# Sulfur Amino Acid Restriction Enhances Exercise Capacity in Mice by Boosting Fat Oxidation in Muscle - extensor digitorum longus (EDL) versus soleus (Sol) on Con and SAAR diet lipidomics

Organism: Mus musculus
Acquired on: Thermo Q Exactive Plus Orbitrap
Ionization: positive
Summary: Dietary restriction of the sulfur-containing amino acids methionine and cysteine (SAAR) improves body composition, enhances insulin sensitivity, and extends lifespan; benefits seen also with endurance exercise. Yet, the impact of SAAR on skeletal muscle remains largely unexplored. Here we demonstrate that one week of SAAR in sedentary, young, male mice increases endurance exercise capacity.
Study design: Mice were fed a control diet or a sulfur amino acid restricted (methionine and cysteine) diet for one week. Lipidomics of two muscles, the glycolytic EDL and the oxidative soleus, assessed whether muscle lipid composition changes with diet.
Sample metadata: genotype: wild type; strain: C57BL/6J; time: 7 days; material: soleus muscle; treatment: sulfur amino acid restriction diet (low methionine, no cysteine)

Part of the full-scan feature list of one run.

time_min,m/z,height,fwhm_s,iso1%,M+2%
15.69,251.046,1.1e7,11,14,-
15.69,848.666,4.1e6,17,62,18
15.71,495.265,1.4e8,10,33,5
15.71,439.202,1.2e8,13,28,4
15.71,383.139,9.0e7,13,22,3
15.71,551.328,5.8e7,10,37,7
15.71,607.390,4.2e7,13,39,9
15.71,723.510,2.2e7,15,47,12
15.71,723.599,8.6e6,11,56,13
15.71,773.536,5.9e6,22,-,-
15.74,787.667,1.4e8,11,51,13
15.74,709.514,8.1e6,21,21,7
15.74,774.635,3.4e6,10,44,15
15.74,809.649,3.2e6,8,54,-
15.76,738.549,7.3e6,18,-,-
15.78,759.521,1.7e7,24,48,14
15.78,721.506,1.6e7,18,51,-
15.78,745.506,1.1e7,21,-,-
15.81,813.683,2.5e8,11,52,14
15.83,800.660,8.0e6,11,55,19
15.85,835.664,5.5e6,15,46,14
15.85,790.630,5.4e6,11,54,14
15.88,697.364,1.3e7,17,29,4
15.90,730.574,2.1e7,10,45,10
15.90,658.541,1.4e7,10,46,9
15.94,610.540,7.1e7,10,41,9
15.94,565.566,5.8e6,13,38,8
15.94,615.495,5.1e6,10,40,7
15.94,634.540,4.2e6,10,42,-
15.94,313.273,4.0e6,10,20,-
15.94,337.273,3.1e6,18,-,-
15.97,816.646,1.8e7,13,52,14
15.97,780.589,6.0e6,10,48,-
15.97,575.503,4.9e6,11,39,9
16.01,684.555,1.7e7,10,51,11
16.04,784.665,4.3e6,10,56,14
16.06,804.589,1.3e7,10,53,-
16.06,660.556,8.0e6,10,47,10
16.08,636.556,8.5e7,11,44,10
16.08,641.511,5.2e6,11,42,8
16.08,816.701,4.2e6,11,29,5
16.08,339.289,3.2e6,10,19,-
16.11,801.684,8.2e7,11,53,14
16.11,810.680,8.6e6,10,50,13
16.11,650.535,4.0e6,14,41,-
16.13,823.665,3.5e6,13,45,10
16.18,814.675,4.2e6,8,56,14
16.20,686.571,5.3e6,11,48,11
16.25,686.654,7.0e6,13,49,12
16.27,586.540,2.4e7,10,40,8
16.27,669.628,6.3e6,13,47,11
16.27,967.879,5.9e6,13,66,25
16.27,756.733,5.1e6,13,57,14
16.27,655.483,3.6e6,8,50,-
16.32,551.503,7.1e6,11,37,7
16.39,612.556,8.9e7,8,42,9
16.39,313.273,7.6e6,17,21,-
16.39,617.510,6.5e6,10,45,10
16.39,676.550,4.7e6,13,48,11
16.39,595.529,3.6e6,8,39,-
16.43,577.519,8.5e6,13,40,9
16.43,837.680,5.8e6,11,50,14
16.46,815.699,1.2e8,11,53,15
16.46,626.535,1.6e7,11,41,10
16.50,828.691,2.4e7,11,54,15
16.53,646.612,5.8e6,10,46,7
16.53,391.283,5.0e6,214,-,-
16.53,810.681,4.9e6,11,50,14
16.55,339.289,7.1e6,18,22,-
16.55,850.673,3.8e6,13,53,18
16.57,638.571,6.7e7,11,46,10
16.57,725.396,3.8e7,11,35,5
16.57,764.639,3.7e6,14,45,10
16.60,686.571,1.7e7,8,45,8
16.60,593.597,6.3e6,10,40,8
16.60,603.535,5.5e6,11,40,9
16.60,643.526,3.9e6,13,40,10
16.62,702.566,5.5e6,10,46,12
16.64,652.551,4.2e7,11,45,11
16.64,662.571,3.2e7,10,47,11
16.69,834.678,4.6e6,11,50,13
16.69,508.545,3.5e6,8,34,-
16.71,812.697,1.8e7,10,54,14
16.71,844.678,5.9e6,13,53,17
16.71,790.655,3.6e6,13,49,-
16.71,537.878,3.3e6,124,-,-
16.74,967.879,1.2e7,14,68,22
16.76,664.587,4.8e6,17,56,-
16.76,688.587,3.1e6,8,44,-
16.78,894.739,4.0e6,17,56,-
16.81,678.566,4.6e7,11,47,12
16.81,829.715,5.9e6,11,41,10
16.81,748.644,4.1e6,10,50,13
16.92,622.613,1.5e7,10,45,9
16.92,920.754,6.0e6,21,65,-
16.92,604.602,5.7e6,10,44,8
16.97,614.571,8.0e6,11,41,8
16.97,850.712,4.8e6,14,56,17
16.99,648.628,3.0e7,10,46,11
16.99,628.550,1.4e7,10,40,9
